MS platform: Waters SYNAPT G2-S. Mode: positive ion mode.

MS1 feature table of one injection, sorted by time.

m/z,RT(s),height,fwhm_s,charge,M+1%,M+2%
332.379,351,2.1e2,15,-,-,-
243.285,351,2.0e2,21,-,-,-
327.197,351,2.0e2,13,-,-,-
213.240,351,1.8e2,11,-,-,-
227.201,351,1.8e2,22,-,-,-
239.147,351,1.7e2,24,-,-,-
663.458,351,1.6e2,20,-,-,-
333.025,351,1.6e2,24,-,-,-
246.228,351,1.6e2,24,-,-,-
157.133,351,1.5e2,35,-,-,-
288.253,351,1.4e2,22,-,-,-
118.085,353,4.4e2,21,-,-,-
908.272,353,4.0e2,17,-,-,-
1056.312,353,2.4e2,11,-,-,-
984.287,353,2.3e2,20,-,-,-
332.804,353,2.1e2,19,-,-,-
104.991,353,1.5e2,20,-,-,-
335.337,356,4.3e2,24,-,-,-
947.285,356,3.8e2,30,-,-,-
110.097,356,2.6e2,20,-,-,-
332.914,356,2.4e2,19,-,-,-
476.307,356,2.2e2,11,-,-,-
103.954,356,1.8e2,15,-,-,-
201.046,356,1.1e2,15,-,-,-
152.083,358,4.2e2,13,-,-,-
290.234,358,3.5e2,45,-,-,-
652.408,358,2.8e2,20,-,-,-
389.396,358,2.7e2,19,-,-,-
117.053,358,2.3e2,22,-,-,-
300.325,358,2.0e2,15,-,-,-
413.266,358,1.8e2,24,-,-,-
165.101,358,1.8e2,15,-,-,-
309.040,358,1.7e2,30,-,-,-
873.264,362,4.4e2,48,1,82,-
149.025,362,4.0e2,46,-,-,-
753.237,362,3.8e2,74,-,-,-
374.340,362,2.6e2,19,-,-,-
949.289,362,2.5e2,65,-,-,-
332.966,362,2.1e2,26,-,-,-
242.273,362,2.0e2,24,-,-,-
731.138,362,2.0e2,13,-,-,-
124.963,362,1.8e2,29,-,-,-
122.979,362,1.7e2,39,-,-,-
710.213,364,3.1e2,15,-,-,-
694.184,364,2.1e2,22,-,-,-
347.313,364,1.7e2,36,-,-,-
217.105,366,4.5e2,22,-,-,-
327.200,366,4.0e2,71,-,-,-
277.104,366,2.4e2,50,-,-,-
332.946,366,2.0e2,13,-,-,-
267.967,366,1.9e2,30,-,-,-
585.288,366,1.3e2,18,-,-,-
875.272,371,3.1e2,11,-,-,-
564.359,371,2.4e2,19,-,-,-
613.188,371,1.7e2,20,-,-,-
128.953,373,3.3e2,135,-,-,-
217.101,373,2.5e2,22,-,-,-
259.253,373,2.5e2,8,-,-,-
362.215,373,2.3e2,16,-,-,-
333.030,373,2.0e2,17,-,-,-
112.894,373,2.0e2,33,-,-,-
283.173,375,3.5e2,52,-,-,-
144.926,377,4.0e2,47,-,-,-
722.504,377,2.4e2,11,-,-,-
402.410,380,4.0e2,26,-,-,-
58.064,380,3.9e2,13,-,-,-
516.534,380,3.5e2,17,-,-,-
546.399,380,3.0e2,28,-,-,-
613.179,380,2.7e2,72,-,-,-
259.285,380,1.3e2,18,-,-,-
272.257,382,4.0e2,67,-,-,-
204.228,382,2.7e2,26,-,-,-
122.980,382,1.6e2,8,-,-,-
430.386,382,1.6e2,19,-,-,-
171.148,384,4.2e2,61,-,-,-
393.208,384,3.6e2,37,-,-,-
228.229,384,3.4e2,20,-,-,-
130.158,384,2.6e2,20,-,-,-
176.874,384,2.2e2,13,-,-,-
617.050,384,2.1e2,24,-,-,-
243.287,384,1.9e2,13,-,-,-
488.512,386,3.6e2,15,-,-,-
362.305,386,3.3e2,42,-,-,-
120.981,386,3.1e2,61,-,-,-
165.102,386,2.8e2,8,-,-,-
270.230,386,2.4e2,28,-,-,-
360.958,386,2.0e2,46,-,-,-
432.278,388,2.9e2,26,-,-,-
389.249,388,2.8e2,28,-,-,-
374.378,388,1.5e2,29,-,-,-
225.159,390,4.5e2,22,-,-,-
251.222,390,4.1e2,33,-,-,-
762.209,390,2.9e2,21,-,-,-
321.130,390,2.4e2,82,-,-,-
290.229,390,2.0e2,20,-,-,-
1058.280,390,1.9e2,15,-,-,-
191.143,390,1.8e2,13,-,-,-
219.187,390,1.5e2,13,-,-,-
316.247,393,3.9e2,43,-,-,-
910.247,393,2.9e2,26,-,-,-
